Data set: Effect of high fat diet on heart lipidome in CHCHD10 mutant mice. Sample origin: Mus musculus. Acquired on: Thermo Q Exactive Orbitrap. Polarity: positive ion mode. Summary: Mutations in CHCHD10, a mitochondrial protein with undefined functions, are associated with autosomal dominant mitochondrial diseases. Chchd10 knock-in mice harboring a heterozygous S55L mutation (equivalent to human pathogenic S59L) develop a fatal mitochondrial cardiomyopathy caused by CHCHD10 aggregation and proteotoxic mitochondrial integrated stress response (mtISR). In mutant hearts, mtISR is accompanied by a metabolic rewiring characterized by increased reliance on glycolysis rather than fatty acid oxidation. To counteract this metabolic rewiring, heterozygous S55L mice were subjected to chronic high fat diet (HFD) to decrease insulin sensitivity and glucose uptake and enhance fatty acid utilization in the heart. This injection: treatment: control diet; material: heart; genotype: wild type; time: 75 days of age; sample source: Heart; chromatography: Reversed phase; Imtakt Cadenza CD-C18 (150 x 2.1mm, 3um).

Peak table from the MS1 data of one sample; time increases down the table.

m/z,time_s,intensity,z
608.088,110,3.5e5,1
892.289,110,3.2e5,-
697.099,111,6.4e6,-
696.116,111,3.5e6,-
343.233,111,2.2e6,1
786.163,111,1.7e6,1
489.114,111,1.6e6,1
301.152,111,1.6e6,-
588.109,111,1.1e6,1
276.191,111,1.0e6,-
719.080,111,8.8e5,-
369.249,111,8.6e5,1
584.204,111,7.4e5,-
807.434,111,6.6e5,1
699.105,111,4.5e5,-
487.115,111,4.5e5,1
538.128,111,3.1e5,-
258.110,112,5.0e6,1
399.144,112,3.8e6,1
305.046,112,1.1e6,1
338.030,112,8.0e5,-
718.097,112,6.1e5,-
308.090,112,5.3e5,-
735.051,112,5.2e5,-
261.144,112,5.2e5,-
364.064,112,5.1e5,-
385.128,112,4.6e5,-
357.212,113,5.8e6,1
262.128,113,1.8e6,-
284.136,113,1.5e6,-
282.119,113,7.6e5,-
369.212,113,6.0e5,-
409.270,113,4.7e5,-
296.065,115,4.7e6,1
370.051,115,1.3e6,1
280.091,115,6.9e5,-
393.017,115,4.8e5,-
430.973,115,3.2e5,-
371.036,116,2.3e6,1
265.111,116,2.3e6,1
386.025,116,1.6e6,1
408.991,116,1.2e6,-
424.965,116,1.1e6,-
286.104,116,9.3e5,-
274.873,116,7.6e5,-
408.007,116,7.0e5,-
423.981,116,5.9e5,-
267.110,117,3.6e6,1
332.254,117,3.5e6,1
387.009,117,3.5e6,1
401.113,117,1.3e6,-
365.227,117,9.0e5,-
265.211,117,7.1e5,-
323.217,117,7.1e5,-
323.083,117,7.1e5,-
354.010,117,6.9e5,-
307.222,117,6.5e5,-
337.908,117,5.8e5,-
408.923,117,5.5e5,-
353.882,117,5.2e5,-
424.859,117,5.0e5,-
259.892,117,4.1e5,-
315.163,117,4.0e5,-
571.962,117,4.0e5,-
333.975,117,3.9e5,-
306.188,117,3.3e5,-
440.834,117,3.2e5,-
318.001,117,3.2e5,-
518.033,117,3.1e5,-
511.900,118,4.0e6,1
495.926,118,3.1e6,-
332.955,118,2.9e6,-
317.028,118,2.0e6,-
285.127,118,1.8e6,1
674.870,118,1.5e6,-
479.952,118,1.3e6,-
448.098,118,1.2e6,-
658.896,118,1.2e6,-
354.984,118,1.2e6,-
369.984,118,1.1e6,-
464.025,118,1.1e6,-
422.862,118,1.0e6,-
479.999,118,9.2e5,-
390.259,118,8.1e5,-
534.006,118,8.0e5,-
660.893,118,7.8e5,-
285.894,118,7.5e5,-
269.920,118,7.1e5,-
385.958,118,7.1e5,-
529.871,118,7.0e5,-
370.958,118,6.8e5,-
439.069,118,6.8e5,-
339.010,118,6.5e5,-
432.171,118,6.5e5,-
416.197,118,6.5e5,-
301.055,118,6.3e5,-
406.888,118,6.2e5,-
642.923,118,6.2e5,-
370.968,118,6.2e5,-
549.980,118,5.9e5,-
532.955,118,5.7e5,-
316.982,118,5.6e5,-
585.832,118,5.6e5,-
251.136,118,5.5e5,-
432.891,118,5.5e5,-
416.917,118,5.2e5,-
334.952,118,5.2e5,-
805.892,118,4.9e5,-
438.836,118,4.9e5,-
296.019,118,4.9e5,-
799.884,118,4.9e5,-
569.858,118,4.8e5,-
496.050,118,4.7e5,-
295.000,118,4.6e5,-
516.980,118,4.5e5,-
432.124,118,4.4e5,-
258.064,118,4.4e5,-
301.101,118,4.4e5,-
407.238,118,4.4e5,-
392.949,118,4.3e5,-
464.071,118,4.2e5,-
626.995,118,4.2e5,-
329.980,118,3.7e5,-
642.968,118,3.7e5,-
300.084,118,3.5e5,-
501.980,118,3.5e5,-
276.051,118,3.3e5,-
332.028,118,3.3e5,-
579.167,118,3.1e5,-
435.988,119,4.0e6,1
414.006,119,3.7e6,-
451.962,119,3.3e6,-
398.032,119,3.2e6,-
473.944,119,2.3e6,-
561.003,119,1.8e6,-
527.874,119,1.5e6,-
576.976,119,1.5e6,-
458.016,119,1.5e6,-
457.970,119,1.5e6,-
489.918,119,1.4e6,-
333.002,119,1.4e6,-
344.999,119,1.3e6,-
420.014,119,1.3e6,-
442.043,119,1.3e6,-
310.974,119,1.3e6,-
636.914,119,1.2e6,-
432.269,119,1.0e6,1
686.017,119,1.0e6,-
326.948,119,1.0e6,-
598.959,119,9.7e5,-
497.923,119,9.4e5,-
422.138,119,9.1e5,-
453.959,119,9.0e5,-
620.940,119,8.8e5,-
288.992,119,8.8e5,-
723.972,119,8.6e5,-
676.867,119,8.3e5,-
329.025,119,8.1e5,-
652.888,119,7.7e5,-
474.068,119,6.8e5,-
295.047,119,6.5e5,-
420.061,119,6.4e5,-
614.933,119,6.4e5,-
761.928,119,6.2e5,-
545.029,119,6.0e5,-
404.087,119,5.9e5,-
475.941,119,5.5e5,-
833.013,119,5.4e5,-
908.925,119,5.2e5,-
870.968,119,5.1e5,-
813.028,119,5.1e5,-
730.027,119,5.0e5,-
491.915,119,4.9e5,-
886.942,119,4.9e5,-
767.983,119,4.9e5,-
638.911,119,4.9e5,-
582.984,119,4.7e5,-
292.024,119,4.7e5,-
529.102,119,4.7e5,-
457.042,119,4.6e5,-
745.954,119,4.6e5,-
605.013,119,4.6e5,-
690.844,119,4.6e5,-
821.866,119,4.5e5,-
438.112,119,4.5e5,-
708.045,119,4.4e5,-
707.998,119,4.1e5,-
583.032,119,4.0e5,-
386.942,119,4.0e5,-
622.937,119,3.9e5,-
739.947,119,3.9e5,-
426.069,119,3.8e5,-
426.116,119,3.8e5,-
321.201,119,3.7e5,-
491.995,119,3.6e5,-
888.940,119,3.5e5,-
688.014,119,3.4e5,-
604.966,119,3.2e5,-
560.075,119,3.2e5,-
539.021,120,5.8e6,1
